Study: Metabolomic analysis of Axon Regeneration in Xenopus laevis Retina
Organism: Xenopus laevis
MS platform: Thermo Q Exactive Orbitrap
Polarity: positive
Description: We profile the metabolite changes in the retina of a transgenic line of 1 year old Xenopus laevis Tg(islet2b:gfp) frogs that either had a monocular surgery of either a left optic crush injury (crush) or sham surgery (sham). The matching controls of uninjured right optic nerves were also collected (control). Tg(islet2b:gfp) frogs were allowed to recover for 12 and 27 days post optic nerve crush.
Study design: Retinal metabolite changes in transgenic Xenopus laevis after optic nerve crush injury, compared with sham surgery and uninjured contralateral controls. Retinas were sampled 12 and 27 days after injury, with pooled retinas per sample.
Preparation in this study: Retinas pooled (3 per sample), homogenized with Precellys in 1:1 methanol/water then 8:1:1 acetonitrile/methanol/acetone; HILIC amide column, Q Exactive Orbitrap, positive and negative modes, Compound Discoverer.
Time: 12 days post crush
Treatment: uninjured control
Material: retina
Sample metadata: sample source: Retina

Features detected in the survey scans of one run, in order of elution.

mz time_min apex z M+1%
581.3645 13.83 1.3e5 1 33
193.1810 13.83 1.3e5 - -
685.3907 13.83 1.3e5 1 40
83.0608 13.85 1.0e6 1 4
144.9819 13.85 6.2e5 1 5
79.9902 13.85 5.8e5 - -
87.0920 13.85 2.2e5 - -
597.3386 13.85 2.0e5 1 37
641.3647 13.85 1.7e5 1 34
115.1230 13.85 1.3e5 - -
284.3304 13.92 1.8e6 1 20
352.1816 13.92 4.6e5 1 22
279.0927 13.92 4.2e5 1 20
146.1173 13.92 3.8e5 1 7
263.0883 13.92 3.1e5 - -
304.2991 13.92 2.5e5 - -
273.1666 13.92 2.3e5 1 12
132.1018 13.92 2.1e5 1 7
324.1504 13.92 2.0e5 1 23
353.1445 13.92 1.8e5 1 27
167.1540 13.92 1.5e5 - -
277.1134 13.92 1.5e5 1 17
155.1442 13.92 1.4e5 - -
118.1227 13.92 1.3e5 - -
104.1071 13.95 1.7e6 - -
352.1814 14.01 5.3e5 1 25
279.0925 14.01 5.0e5 1 20
263.0882 14.01 2.6e5 - -
273.1664 14.01 2.4e5 1 12
353.1443 14.01 1.8e5 1 26
167.1539 14.01 1.3e5 - -
146.1172 14.04 4.0e5 1 7
132.1017 14.04 2.3e5 - -
118.1226 14.04 1.3e5 1 8
87.1002 14.11 6.4e5 - -
95.0608 14.11 1.9e5 - -
79.9902 14.11 1.4e5 - -
144.9819 14.14 9.3e5 - -
146.9800 14.14 4.3e5 - -
83.0609 14.21 1.1e6 - -
104.1054 14.21 5.0e5 - -
337.1455 14.27 2.1e6 - -
360.3614 14.27 1.9e6 1 31
296.2940 14.27 1.9e6 - -
130.1589 14.27 1.6e6 - -
215.1249 14.27 1.5e6 - -
331.2082 14.27 1.5e6 - -
160.1329 14.27 1.4e6 - -
313.1976 14.27 1.4e6 - -
139.1227 14.27 1.4e6 - -
296.2425 14.27 1.4e6 - -
116.1070 14.27 1.4e6 - -
196.2056 14.27 1.4e6 - -
346.3095 14.27 1.4e6 - -
119.1179 14.27 1.3e6 - -
205.1906 14.27 1.3e6 - -
240.1799 14.27 1.3e6 - -
342.3357 14.27 1.2e6 1 23
576.4092 14.27 1.2e6 1 21
193.1332 14.27 1.2e6 - -
261.1302 14.27 1.2e6 - -
371.0913 14.27 1.1e6 - -
153.1383 14.27 1.1e6 - -
620.4354 14.27 1.1e6 1 33
141.1383 14.27 1.1e6 - -
312.2888 14.27 1.0e6 - -
182.1900 14.27 9.7e5 1 16
350.1659 14.27 9.4e5 - -
597.3384 14.27 9.1e5 1 30
305.1562 14.27 8.6e5 - -
389.1767 14.27 8.4e5 - -
532.3832 14.27 8.4e5 - -
118.0863 14.27 8.3e5 - -
255.1560 14.27 7.9e5 - -
641.3643 14.27 7.9e5 1 32
302.2835 14.27 7.7e5 - -
664.4612 14.27 7.7e5 - -
308.2423 14.27 7.6e5 - -
336.2735 14.27 7.5e5 - -
387.0862 14.27 7.5e5 - -
270.2785 14.27 7.4e5 - -
127.1229 14.27 7.3e5 - -
493.3123 14.27 7.0e5 - -
391.1923 14.27 6.9e5 - -
342.1009 14.27 6.8e5 - -
685.3908 14.27 6.6e5 - -
318.2783 14.27 6.6e5 - -
553.3125 14.27 6.5e5 - -
488.3568 14.27 6.5e5 - -
193.1809 14.27 6.5e5 - -
495.0893 14.27 6.4e5 1 29
250.2007 14.27 6.4e5 - -
173.0781 14.27 6.3e5 - -
300.2009 14.27 6.2e5 - -
226.9509 14.27 6.2e5 - -
114.1278 14.27 6.2e5 - -
100.1123 14.27 6.2e5 - -
409.1824 14.27 5.9e5 - -
388.2530 14.27 5.9e5 - -
150.1275 14.27 5.8e5 - -
708.4875 14.27 5.7e5 - -
344.2271 14.27 5.7e5 - -
222.1695 14.27 5.7e5 - -
318.2914 14.27 5.5e5 1 19
405.0523 14.27 5.5e5 - -
183.1619 14.27 5.4e5 - -
87.0921 14.27 5.4e5 - -
380.2127 14.27 5.2e5 - -
212.1488 14.27 5.2e5 - -
330.3146 14.27 5.1e5 - -
581.3647 14.27 5.0e5 - -
122.0964 14.27 5.0e5 - -
95.0607 14.27 4.9e5 - -
479.0945 14.27 4.9e5 - -
314.3044 14.27 4.8e5 - -
81.0452 14.27 4.7e5 - -
340.3201 14.27 4.6e5 - -
403.1923 14.27 4.5e5 - -
188.1641 14.27 4.5e5 - -
393.2085 14.27 4.4e5 - -
123.0791 14.27 4.4e5 - -
278.2319 14.27 4.4e5 - -
365.1563 14.27 4.4e5 - -
233.0781 14.27 4.2e5 - -
509.2864 14.27 4.2e5 - -
169.1597 14.27 4.2e5 - -
158.1536 14.27 4.1e5 - -
172.1328 14.27 4.1e5 - -
752.5139 14.27 4.0e5 - -
453.2086 14.27 3.9e5 - -
254.2836 14.27 3.7e5 - -
378.1971 14.27 3.6e5 - -
106.0653 14.27 3.5e5 - -
115.1230 14.27 3.5e5 - -
172.1692 14.27 3.4e5 - -
116.1434 14.27 3.4e5 - -
326.2528 14.27 3.3e5 - -
382.1921 14.27 3.3e5 - -
301.0743 14.27 3.2e5 - -
108.0810 14.27 3.2e5 - -
129.1385 14.27 3.1e5 - -
516.3881 14.27 3.1e5 - -
233.2007 14.27 3.1e5 - -
97.0763 14.27 3.0e5 - -
210.1331 14.27 3.0e5 - -
449.2862 14.27 3.0e5 - -
228.2681 14.27 2.8e5 - -
120.0808 14.27 2.6e5 - -
200.2005 14.27 2.5e5 - -
94.0654 14.27 2.4e5 - -
374.3408 14.27 2.3e5 - -
560.4144 14.27 2.3e5 - -
268.2629 14.27 2.3e5 - -
289.1403 14.27 2.3e5 - -
773.4433 14.27 2.2e5 - -
407.0491 14.27 2.2e5 - -
186.1849 14.27 2.2e5 - -
157.1697 14.27 2.1e5 - -
121.9744 14.27 2.0e5 - -
178.1223 14.27 2.0e5 - -
290.1661 14.27 2.0e5 - -
81.9883 14.27 1.9e5 - -
114.0662 14.27 1.8e5 - -
121.0162 14.27 1.6e5 - -
329.1715 14.27 1.6e5 - -
405.2602 14.27 1.3e5 - -
87.0939 14.27 1.3e5 - -
291.2157 14.27 1.3e5 - -
278.0663 14.27 1.3e5 - -
279.0926 14.35 2.0e6 1 19
113.1074 14.35 1.1e6 1 7
332.3302 14.35 1.0e6 1 25
324.1502 14.35 9.8e5 1 18
146.1172 14.35 8.3e5 - -
298.3096 14.35 7.7e5 1 20
263.0881 14.35 6.5e5 1 21
144.9818 14.35 6.3e5 - -
304.2989 14.35 5.9e5 1 26
203.1750 14.35 5.5e5 - -
132.1017 14.35 5.5e5 - -
282.3147 14.35 5.3e5 1 17
256.2991 14.35 5.1e5 1 16
111.0918 14.35 4.5e5 1 7
273.1664 14.35 4.4e5 1 20
353.1443 14.35 4.4e5 1 26
125.1072 14.35 3.8e5 - -
277.1133 14.35 3.7e5 - -
118.1226 14.35 3.5e5 - -
167.1539 14.35 3.1e5 - -
300.3252 14.35 2.9e5 1 18
155.1441 14.35 2.8e5 - -
146.9800 14.35 2.4e5 - -
217.1041 14.35 2.4e5 - -
360.3613 14.35 2.3e5 - -
240.1799 14.35 2.2e5 - -
337.1454 14.35 2.1e5 - -
296.2940 14.35 1.8e5 - -
215.1249 14.35 1.8e5 - -
296.2423 14.35 1.7e5 - -
116.1070 14.35 1.6e5 - -
313.1975 14.35 1.6e5 - -
160.1329 14.35 1.5e5 - -
261.1302 14.35 1.5e5 - -
130.1589 14.35 1.5e5 - -
205.1906 14.35 1.4e5 - -
182.1899 14.35 1.3e5 - -
193.1331 14.35 1.3e5 - -
153.1383 14.35 1.3e5 - -
532.3829 14.35 1.3e5 - -
105.0425 14.37 1.6e6 - -
88.1124 14.37 1.4e6 1 8
83.0608 14.37 7.7e5 - -
87.0921 14.37 3.0e5 - -
331.2081 14.37 1.9e5 - -
115.1230 14.37 1.5e5 - -
87.7113 14.37 1.3e5 - -
86.0968 14.48 6.2e5 - -
88.1125 14.51 1.3e6 1 5
105.0425 14.51 1.2e6 - -
105.1105 14.51 9.6e5 - -
352.1816 14.51 7.4e5 1 24
279.0926 14.51 6.7e5 1 19
146.1173 14.51 6.1e5 - -
332.3303 14.51 5.8e5 1 24
263.0883 14.51 4.6e5 1 17
132.1017 14.51 4.1e5 - -
324.1504 14.51 3.8e5 - -
83.0609 14.51 3.6e5 - -
304.2991 14.51 3.6e5 - -
111.0918 14.51 3.5e5 - -
282.3148 14.51 3.4e5 - -
273.1665 14.51 3.2e5 - -
353.1445 14.51 3.1e5 1 28
87.1002 14.51 3.1e5 - -
256.2992 14.51 2.8e5 - -
79.9902 14.51 2.5e5 - -
277.1134 14.51 2.3e5 1 19
167.1540 14.51 2.1e5 - -
118.1227 14.51 1.9e5 - -
125.1073 14.51 1.9e5 - -
75.1003 14.51 1.8e5 - -
300.3253 14.51 1.7e5 - -
217.1042 14.51 1.5e5 - -
360.3615 14.51 1.5e5 - -
86.0968 14.53 1.3e6 - -
79.9903 14.58 2.0e6 - -
277.1136 14.58 1.9e6 1 21
203.1751 14.58 1.8e6 1 9
118.1227 14.58 1.8e6 1 7
167.1541 14.58 1.6e6 1 9
125.1074 14.58 1.5e6 1 8
95.0608 14.58 1.5e6 - -
155.1443 14.58 1.3e6 1 4
360.3617 14.58 1.1e6 1 28
300.3255 14.58 1.1e6 1 27
103.0950 14.58 1.0e6 1 9
313.1979 14.58 1.0e6 1 17
337.1458 14.58 1.0e6 1 18
305.1565 14.58 9.7e5 1 10
331.2084 14.58 9.3e5 1 17
100.1124 14.58 8.4e5 - -
97.0764 14.58 8.2e5 - -
144.9819 14.58 7.6e5 - -
279.0834 14.58 7.6e5 1 20
116.1071 14.58 7.4e5 - -
160.1330 14.58 7.3e5 1 9
296.2943 14.58 7.2e5 1 24
139.1228 14.58 7.0e5 1 11
261.1304 14.58 6.9e5 - -
106.0459 14.58 6.5e5 - -
597.3388 14.58 6.4e5 1 27
196.2057 14.58 6.3e5 1 8
153.1384 14.58 6.2e5 - -
130.1590 14.58 6.2e5 1 13
371.0916 14.58 6.0e5 1 29
342.3360 14.58 5.7e5 1 31
127.1230 14.58 5.6e5 - -
346.3097 14.58 5.6e5 1 22
349.1826 14.58 5.3e5 - -
146.9801 14.58 5.0e5 - -
641.3651 14.58 5.0e5 1 32
123.0791 14.58 4.8e5 - -
119.1180 14.58 4.6e5 - -
553.3128 14.58 4.6e5 1 25
141.1384 14.58 4.5e5 - -
493.3128 14.58 4.5e5 1 43
576.4097 14.58 4.4e5 1 32
620.4358 14.58 4.3e5 1 42
101.1077 14.58 4.3e5 - -
532.3835 14.58 4.3e5 1 27
114.1279 14.58 4.2e5 - -
685.3912 14.58 4.1e5 1 39
312.2890 14.58 4.0e5 1 19
664.4618 14.58 3.9e5 1 27
393.2087 14.58 3.9e5 1 25
405.0525 14.58 3.8e5 1 17
182.1901 14.58 3.8e5 1 20
537.3389 14.58 3.6e5 1 30
71.0736 14.58 3.5e5 - -
86.0964 14.58 3.5e5 - -
188.1642 14.58 3.4e5 - -
581.3650 14.58 3.4e5 1 36
226.9511 14.58 3.4e5 - -
365.1565 14.58 3.3e5 - -
389.1768 14.58 3.3e5 1 22
193.1334 14.58 3.3e5 - -
387.0864 14.58 3.3e5 1 31
330.3148 14.58 3.2e5 1 26
308.2425 14.58 3.2e5 - -
625.3912 14.58 3.2e5 1 38
94.0656 14.58 3.2e5 - -
318.2916 14.58 3.1e5 - -
255.1562 14.58 3.1e5 - -
318.2785 14.58 3.1e5 - -
202.1798 14.58 3.0e5 - -
150.1275 14.58 3.0e5 - -
449.2865 14.58 2.9e5 - -
108.0810 14.58 2.9e5 - -
409.1826 14.58 2.9e5 - -
270.2786 14.58 2.9e5 - -
344.2272 14.58 2.9e5 - -
336.2737 14.58 2.8e5 - -
106.0654 14.58 2.8e5 - -
453.2089 14.58 2.7e5 - -
300.2012 14.58 2.7e5 - -
193.1810 14.58 2.7e5 - -
84.0643 14.58 2.7e5 - -
708.4879 14.58 2.7e5 1 44
254.2838 14.58 2.6e5 - -
321.1304 14.58 2.6e5 - -
278.0667 14.58 2.5e5 - -
729.4171 14.58 2.5e5 1 32
391.1926 14.58 2.4e5 1 24
240.1802 14.58 2.4e5 - -
302.2836 14.58 2.4e5 - -
340.3205 14.58 2.4e5 - -
388.2533 14.58 2.4e5 - -
280.2993 14.58 2.4e5 - -
669.4173 14.58 2.3e5 - -
122.0965 14.58 2.2e5 - -
174.1486 14.58 2.2e5 - -
495.0897 14.58 2.2e5 - -
479.0947 14.58 2.2e5 1 31
129.1386 14.58 2.1e5 - -
106.0865 14.58 2.1e5 - -
228.2683 14.58 2.1e5 - -
380.2132 14.58 2.1e5 - -
136.1120 14.58 2.1e5 - -
348.3254 14.58 2.1e5 - -
296.2425 14.58 2.1e5 - -
90.0918 14.58 2.1e5 - -
432.2795 14.58 2.0e5 - -
368.3519 14.58 2.0e5 - -
488.3570 14.58 2.0e5 1 36
233.2008 14.58 1.9e5 - -
326.3775 14.58 1.9e5 - -
116.1435 14.58 1.9e5 - -
752.5141 14.58 1.8e5 - -
509.2865 14.58 1.8e5 - -
314.3046 14.58 1.8e5 - -
172.1329 14.58 1.8e5 - -
437.2351 14.58 1.8e5 - -
328.3203 14.58 1.7e5 - -
251.1850 14.58 1.7e5 - -
81.9884 14.58 1.7e5 - -
511.0848 14.58 1.7e5 - -
158.1537 14.58 1.7e5 - -
773.4439 14.58 1.7e5 1 46
497.2349 14.58 1.6e5 - -
75.0941 14.58 1.6e5 - -
108.0577 14.58 1.6e5 - -
713.4435 14.58 1.6e5 - -
301.0746 14.58 1.5e5 - -
320.2942 14.58 1.5e5 - -
389.2504 14.58 1.5e5 - -
403.1928 14.58 1.5e5 - -
342.1013 14.58 1.5e5 - -
350.1661 14.58 1.5e5 - -
242.2838 14.58 1.5e5 - -
268.2112 14.58 1.4e5 - -
126.1278 14.58 1.4e5 - -
374.3410 14.58 1.4e5 - -
481.2613 14.58 1.4e5 - -
631.3000 14.58 1.4e5 - -
226.0117 14.58 1.4e5 - -
271.1510 14.58 1.3e5 - -
121.9744 14.58 1.3e5 - -
144.1381 14.58 1.3e5 - -
212.1490 14.58 1.3e5 - -
326.2531 14.58 1.3e5 - -
83.0609 14.63 7.0e5 - -
215.1251 14.63 3.9e5 - -
205.1907 14.63 2.7e5 - -
118.0863 14.63 1.8e5 - -
173.0782 14.63 1.6e5 - -
105.1115 14.67 1.5e5 - -
74.0970 14.76 1.9e6 - -
146.1173 14.76 1.4e6 1 8
332.3303 14.76 1.2e6 1 26
132.1017 14.76 1.0e6 1 6
